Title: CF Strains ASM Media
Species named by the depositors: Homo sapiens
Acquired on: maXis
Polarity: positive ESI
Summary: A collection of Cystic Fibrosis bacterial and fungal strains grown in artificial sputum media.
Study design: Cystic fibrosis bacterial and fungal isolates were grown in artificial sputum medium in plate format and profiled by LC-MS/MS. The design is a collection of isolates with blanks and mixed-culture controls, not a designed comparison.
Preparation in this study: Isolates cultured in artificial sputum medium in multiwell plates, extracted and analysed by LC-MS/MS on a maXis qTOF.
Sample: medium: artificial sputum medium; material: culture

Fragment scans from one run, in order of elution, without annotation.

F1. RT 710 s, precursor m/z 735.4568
Product m/z:
735.448 184.075 378.244 286.180 261.171 162.907 286.251 733.560 733.492 150.097 287.186 585.514 289.242 575.503 279.055 497.515 731.612 323.086 693.051 564.508 733.191 592.534
norm. int.:
100 41 23 21 18 17 16 15 15 14 14 14 14 13 13 13 13 13 13 13 13 12

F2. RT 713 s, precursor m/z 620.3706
Product m/z:
540.005 477.986 455.986 573.354 620.364 124.103 309.960 415.968 475.991 87.980 292.911 289.928 231.161 530.376 605.576 204.971 491.436 207.031 424.927 495.256 618.478 330.015
norm. int.:
100 72 51 40 36 24 24 23 22 21 21 21 20 20 20 20 20 19 19 19 19 19

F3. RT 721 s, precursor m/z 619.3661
Product m/z:
619.369 477.988 616.585 616.538 540.006 573.360 604.604 617.459 338.074 408.711 413.979 117.092 85.928 456.001 416.979 617.380 350.962 457.985 478.067 541.006 411.219 478.988
norm. int.:
100 60 54 52 47 43 39 39 36 35 34 31 30 30 29 29 28 28 28 28 27 27

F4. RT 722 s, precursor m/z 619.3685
Product m/z:
619.365 540.011 436.036 119.999 168.021 125.989 311.038 455.978 473.264 576.473 457.990 473.999 512.994 573.408 271.215 541.007 236.204 264.264 558.155 617.461 327.964 578.188
norm. int.:
100 41 20 18 17 16 15 15 15 15 15 15 14 14 14 14 14 14 14 14 13 13

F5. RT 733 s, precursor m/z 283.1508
Product m/z:
186.053 175.065 228.897 146.058 174.054 192.874 201.076 165.124 196.112 132.078 188.066 104.052 133.048 187.052 120.082 147.069 184.076 199.066 238.887 90.975 112.140 214.075
norm. int.:
100 47 20 18 16 12 11 11 10 10 10 10 10 10 9 9 9 9 9 8 8 8

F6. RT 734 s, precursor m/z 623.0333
Product m/z:
540.002 623.029 477.978 620.352 393.971 558.017 621.379 99.996 620.441 99.076 175.031 264.280 415.977 541.017 265.253 436.981 540.099 125.986 340.351 381.789 268.989 394.182
norm. int.:
100 76 55 54 50 42 40 39 38 38 37 37 36 36 35 34 34 33 32 32 30 30

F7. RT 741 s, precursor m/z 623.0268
Product m/z:
623.028 620.363 539.992 619.366 620.598 371.160 455.987 82.107 242.839 387.955 575.379 558.018 438.274 434.189 115.075 270.923 353.961 621.361 578.516 311.297 221.121 568.320
norm. int.:
100 38 37 33 27 22 21 21 20 20 20 20 19 18 18 17 17 17 17 16 16 16

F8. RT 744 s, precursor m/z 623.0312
Product m/z:
623.040 558.024 567.336 540.012 164.991 620.364 477.993 621.375 188.014 125.995 522.983 377.278 90.974 285.952 455.992 181.050 334.956 540.990 338.334 239.145 310.019 570.318
norm. int.:
100 32 32 30 27 27 26 25 24 22 22 22 19 19 19 18 18 18 17 17 17 17

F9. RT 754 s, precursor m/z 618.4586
Product m/z:
560.500 561.504 616.579 540.004 615.584 477.992 618.458 393.961 475.991 290.009 337.223 351.964 143.996 472.390 541.685 558.010 80.947 198.077 282.287 387.689 367.241 562.507
norm. int.:
100 42 23 15 13 11 10 9 9 9 9 9 8 8 8 8 8 7 7 7 7 7

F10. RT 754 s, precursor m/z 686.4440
Product m/z:
560.498 561.504 145.112 560.566 224.060 205.105 158.123 686.434 598.194 684.803 216.171 561.588 177.107 300.082 549.498 643.431 614.296 260.163 560.246 337.365 288.097 289.174
norm. int.:
100 38 23 18 16 14 13 13 12 12 12 12 12 12 11 11 11 11 10 10 10 10

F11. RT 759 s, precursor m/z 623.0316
Product m/z:
623.033 393.972 540.011 289.953 560.505 265.269 620.370 475.992 477.983 121.068 553.388 383.458 455.980 557.999 619.359 269.988 558.031 242.963 562.096 574.379 170.003 99.080
norm. int.:
100 66 58 53 50 49 47 41 40 39 37 35 35 34 34 33 32 32 32 32 29 29

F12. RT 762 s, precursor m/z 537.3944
Product m/z:
264.268 537.394 265.270 282.279 252.266 520.507 283.279 369.206 253.270 264.086 83.087
norm. int.:
100 67 24 17 11 3 3 2 2 2 2
